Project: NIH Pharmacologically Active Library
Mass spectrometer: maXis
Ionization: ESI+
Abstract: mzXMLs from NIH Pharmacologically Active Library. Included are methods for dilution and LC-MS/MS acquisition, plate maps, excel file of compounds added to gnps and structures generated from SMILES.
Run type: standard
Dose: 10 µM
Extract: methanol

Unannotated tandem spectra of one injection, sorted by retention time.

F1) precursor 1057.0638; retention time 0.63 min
123.9311 11
136.0715 64
136.8410 8
322.1316 3
408.7229 3
598.6600 3
687.3763 20
813.7780 33
814.5504 23
871.4769 21
872.0292 17
942.6541 21
943.9824 81
944.1763 11
944.9983 100
946.8570 14
949.6212 10
950.7317 31
998.5809 15

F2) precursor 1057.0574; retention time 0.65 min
136.0713 27
137.0784 28
141.0616 31
331.0172 20
601.1750 20
665.7722 9
717.7086 20
729.6702 17
738.7036 20
750.5818 15
766.6331 13
766.7764 8
802.5119 17
839.2286 27
839.6092 27
861.6972 30
863.6965 25
878.0989 22
880.2176 21
886.9505 23
922.0026 26
932.9194 24
941.6270 6
942.6472 11
943.9959 100
944.1367 35
944.9853 27
946.9114 19
947.0645 12
949.3383 20
960.2796 11
1021.5803 20

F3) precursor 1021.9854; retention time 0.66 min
100.9997 17
253.2462 7
320.0574 41
474.8768 42
493.7724 22
505.3565 28
518.0938 3
602.7817 23
604.7135 11
613.0381 17
719.7363 19
726.7000 18
827.5530 12
836.3481 16
839.6726 22
856.6041 33
880.8378 16
881.9191 17
888.5101 28
894.6434 25
905.1759 23
924.5971 10
928.6141 8
930.7394 16
942.9222 26
943.9949 100
945.0052 22
947.0032 22
1015.2539 27

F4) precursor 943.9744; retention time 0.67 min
450.4460 8
523.8040 39
565.9639 55
580.7762 50
639.6766 37
653.5237 100
654.0021 63
660.8560 52
670.0002 65
678.7249 37
682.7755 44
702.6289 24
940.1309 27

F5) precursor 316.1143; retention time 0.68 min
64.9645 31
93.0666 26
94.0658 38
95.0859 42
97.9387 41
119.0890 27
123.0728 33
128.0100 34
135.0840 34
135.1256 14
139.0358 27
154.0184 25
156.0043 35
163.1140 29
180.0770 29
192.1008 33
196.0827 37
197.0733 27
216.0514 24
217.0414 29
217.9484 23
218.0248 42
218.8956 24
220.0485 40
220.8671 32
230.9874 24
232.8850 33
238.0833 12
238.1294 11
260.0599 100
262.0606 29
265.1530 40
266.1100 43
286.0621 37
300.1032 33
316.1187 33

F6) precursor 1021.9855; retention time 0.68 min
126.0628 3
299.1558 3
588.5438 14
641.0818 11
703.8218 20
734.8459 18
749.6603 22
778.5994 16
780.5167 21
859.9100 11
873.9867 19
913.4703 17
943.9997 100
944.1005 20
944.3221 11
944.9946 19
1001.9288 16
1001.9729 12
1005.8576 10

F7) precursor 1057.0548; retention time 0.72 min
134.9106 8
136.0319 20
136.0735 63
337.2205 23
421.3003 31
437.1133 4
492.3585 11
513.2354 18
542.5041 8
613.7336 15
641.6420 24
757.0362 20
765.3997 32
798.3961 37
882.9840 21
897.9453 18
905.9313 23
925.9359 12
941.2612 20
943.9856 100
944.9714 30
945.9630 30
948.4807 15
969.6969 17
975.9608 24

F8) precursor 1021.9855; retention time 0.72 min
175.0276 29
220.0812 4
256.7521 42
424.1158 13
475.9621 31
523.8364 20
623.6052 29
640.7953 24
691.6620 34
718.7333 24
746.9769 24
789.4399 4
794.0098 44
808.4438 22
861.2889 30
890.5944 18
943.6381 10
943.9872 100
944.9861 71
1011.5226 18

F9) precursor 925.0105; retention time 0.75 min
107.9712 3
227.9245 3
245.9357 3
247.9321 5
317.9425 3
320.7488 3
339.9394 3
411.9565 3
433.9200 4
433.9350 3
433.9477 3
453.9455 5
453.9819 3
495.9912 3
523.9562 3
545.9558 3
565.9570 4
566.9623 4
584.8612 3
596.9374 3
627.9667 3
658.1477 3
658.9624 3
667.6332 3
677.9769 13
678.9920 4
769.9384 3
789.9964 14
858.2601 3
892.5856 3
902.0237 3
903.2017 4
921.4354 3
922.0081 100
923.0093 35
923.1368 4

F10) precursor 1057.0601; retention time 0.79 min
93.9791 36
136.0721 68
146.8478 24
245.3057 27
271.8851 16
293.2541 17
364.8786 17
365.0916 24
477.3268 25
479.5340 21
505.1782 29
508.3280 11
521.9434 20
651.6740 31
655.1183 20
696.6756 20
723.3942 21
741.7261 7
798.6608 11
822.0378 25
828.6250 16
839.3737 29
841.7224 20
842.0977 15
891.1652 26
897.2062 35
922.0097 23
924.7314 17
927.2086 11
943.9908 100
944.0756 23
944.1216 20
944.4581 13
944.9833 31
945.9940 25
1031.9135 15

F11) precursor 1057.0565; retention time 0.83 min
136.0719 100
137.0781 14
156.9481 11
291.8411 14
321.2766 16
356.0736 12
467.5365 15
478.7582 9
522.7482 10
542.7637 11
616.1719 11
623.8984 13
657.9586 10
671.7330 6
707.6559 8
709.8762 6
757.7098 7
770.6176 24
789.9376 6
809.5703 9
813.6473 10
828.8022 9
890.5112 9
898.9892 11
916.3128 5
928.9786 6
941.7620 9
943.9861 52
944.9824 13
945.0257 11
954.9278 5
958.2582 5
972.0287 12
977.8270 9
1038.9965 9
1039.9364 8

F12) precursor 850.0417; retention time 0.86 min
240.7290 4
287.9980 30
319.9330 23
405.9671 30
444.7952 18
466.8009 17
515.9580 21
543.0281 37
563.9526 43
624.7986 12
675.9542 44
675.9924 15
677.6785 21
682.6513 16
695.6879 18
703.7063 33
708.5997 20
715.9239 9
769.2645 24
807.9988 100
809.0081 25
810.8110 11

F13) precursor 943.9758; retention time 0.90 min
453.9387 96
473.9845 47
488.7441 57
504.9100 32
533.7965 64
534.8409 75
559.6942 43
565.9697 40
606.1788 58
657.2549 60
736.6722 58
741.9596 23
748.6050 77
756.5988 9
804.0364 85
805.7473 36
822.9572 100
826.7357 49
896.5212 45
921.9920 62
923.0197 41

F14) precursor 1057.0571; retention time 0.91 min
72.0310 34
136.0724 46
137.0740 10
377.2470 34
429.8576 28
478.4321 30
605.5027 4
610.7128 4
612.2509 28
653.1384 22
668.8222 17
685.4318 19
726.7281 21
743.9615 24
745.3248 22
749.0516 18
789.9775 21
796.6487 21
855.7901 24
889.6155 18
891.9203 4
916.4703 16
918.0015 9
920.5662 23
943.6146 23
944.0027 100
944.8378 7
944.9857 57
945.0079 25
945.9944 21
949.1866 18
975.9803 22
976.0736 17

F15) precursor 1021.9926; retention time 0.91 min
177.0109 34
474.7648 28
519.4592 42
578.6304 32
611.4484 12
619.7250 34
621.7780 16
674.8272 21
683.6821 40
700.6216 19
719.6253 36
845.1678 31
882.9316 28
943.9993 100
945.0007 76
945.9883 18
950.7141 10

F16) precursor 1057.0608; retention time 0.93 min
136.0732 20
136.0969 17
137.0785 23
288.9106 17
434.2175 14
462.0225 17
469.9496 18
593.0385 16
612.6984 14
619.9720 2
669.4443 22
673.7151 14
720.6553 30
723.7041 14
736.7090 12
787.8745 6
832.3297 16
856.6627 9
860.6870 5
874.8878 13
889.9884 13
940.7786 6
943.9998 100
944.0781 10
944.9901 60
945.9994 14
946.9730 11
947.9532 4
1011.9971 11

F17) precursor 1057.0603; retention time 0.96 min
133.9804 25
136.0759 25
140.0707 26
483.5821 15
628.0160 3
640.6534 20
690.7088 17
728.6917 15
758.9368 20
821.1008 25
858.4397 19
886.6241 16
925.9348 14
933.8068 14
943.9961 100
944.9999 38
945.9313 11
946.0047 25
950.4973 8
955.4066 16
983.9412 14
995.9273 5
1019.8756 13
1038.4501 20

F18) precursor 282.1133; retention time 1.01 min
129.0437 10
133.0469 3
150.0745 100
151.0795 12
244.9940 5

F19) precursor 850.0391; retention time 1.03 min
161.0110 41
169.9615 5
269.9487 31
299.9103 38
312.0431 23
312.7255 9
442.2214 29
463.8511 21
485.8348 33
491.0761 5
501.1684 23
544.9451 31
563.9772 33
581.2563 44
603.4173 31
607.0947 30
645.7320 38
675.7366 16
694.0091 38
714.6833 31
775.9862 25
789.9876 35
807.9868 100
809.4058 13
811.6441 12

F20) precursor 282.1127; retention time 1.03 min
108.0415 13
137.0785 14
150.0756 100
170.0679 14
180.0797 15
183.0702 9
196.1218 15
207.0717 20
209.8650 14
223.9245 14

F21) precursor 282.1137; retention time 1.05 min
97.0759 36
105.0501 16
110.9531 32
131.9470 3
150.0775 100
168.9148 23
180.9809 27
185.9277 36
197.9591 25
203.8961 23
211.1355 23
238.8949 18
240.8802 21
255.9805 23

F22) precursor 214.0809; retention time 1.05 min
79.1074 32
125.0058 38
136.0809 72
141.0450 44
156.9736 100

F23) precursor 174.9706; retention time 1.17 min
91.0519 10
94.9560 56
110.1098 100
116.9722 44
120.9360 90
138.9485 80
138.9632 96
152.0350 84
156.9577 76
157.9621 90

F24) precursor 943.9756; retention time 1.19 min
202.9395 100
222.9100 41
322.8731 65
352.8134 84
474.8769 55
483.9239 10
577.4285 35
600.8044 59
616.3050 71
636.0024 41
642.0502 73
665.3513 55
685.4361 69
739.8077 55
783.6342 45
792.6808 80
876.7962 27
918.2595 18
925.3964 22

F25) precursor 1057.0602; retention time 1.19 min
133.0422 15
136.0743 71
298.0244 14
510.3399 5
575.7175 10
624.7386 14
625.6693 17
748.9089 12
750.0477 5
771.5735 10
783.9963 6
840.5324 8
845.8786 16
871.6409 14
911.5709 13
943.9943 100
945.0030 11
945.9824 19
946.0256 36
948.0328 6
954.1403 7
962.3595 7
1037.9121 9

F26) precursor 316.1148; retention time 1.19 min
99.0053 36
107.0489 41
119.0478 36
119.0826 33
133.0789 34
141.0191 36
154.0193 42
154.0466 26
156.0218 39
160.0930 42
167.0137 16
176.0243 27
176.1061 26
179.0688 13
180.9944 32
182.0885 35
186.8353 4
194.0867 27
197.0820 38
197.1182 26
197.8706 35
217.0252 29
218.0367 33
220.8820 24
231.0692 11
235.8590 26
241.0625 38
243.2088 29
256.8955 32
260.0595 100
262.0445 32
286.0859 37
296.9533 20
300.0861 73
301.0834 30
316.1176 65

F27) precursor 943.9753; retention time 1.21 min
301.2147 58
387.2746 60
444.9378 100
490.7432 75
528.6945 77
597.4283 10
643.1097 92
657.1163 56
671.7277 50
704.8946 46
726.7057 65
774.5842 48
869.9436 60
928.5963 50
929.2089 77
939.0883 31
940.6625 27

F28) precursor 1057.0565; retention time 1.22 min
71.0058 24
75.9808 21
115.0833 23
119.8854 24
132.9894 24
136.0719 34
422.8295 10
430.3772 14
452.7557 17
460.7271 11
493.3879 15
609.1170 11
610.3162 12
665.8802 6
677.9944 17
691.6460 12
700.6628 16
710.6664 9
721.6922 16
789.1991 10
793.3311 16
797.1871 8
799.4141 6
847.9002 13
851.7064 9
859.2220 7
933.7467 19
943.9907 100
944.3839 18
944.9767 25
945.9871 12
949.4614 11
978.0259 14
995.9720 12
1021.9497 19
1039.9010 14

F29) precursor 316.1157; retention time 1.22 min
99.0014 39
103.0564 34
107.0466 30
120.0424 31
133.0973 24
135.0794 26
147.0769 26
149.0629 25
154.0147 46
154.0713 32
180.0878 44
196.0747 30
206.0933 30
208.8887 25
209.1764 7
215.0405 29
225.1055 31
230.0624 25
238.1265 21
242.1051 29
244.0290 56
254.0483 31
257.0742 23
258.0836 23
258.1764 31
260.0519 100
260.2625 11
262.0284 17
262.0574 26
266.8640 13
272.0720 41
273.0643 31
287.0125 30
301.1042 21
316.1167 23

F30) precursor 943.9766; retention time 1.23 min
83.0410 30
360.2924 22
417.4687 25
442.4978 26
483.7314 8
489.0780 14
517.7634 29
566.7316 26
620.7603 20
639.7979 15
656.8868 10
657.9636 16
686.0252 16
691.6513 21
701.7065 11
729.9609 19
772.1266 20
834.7087 14
853.6245 7
943.9866 100
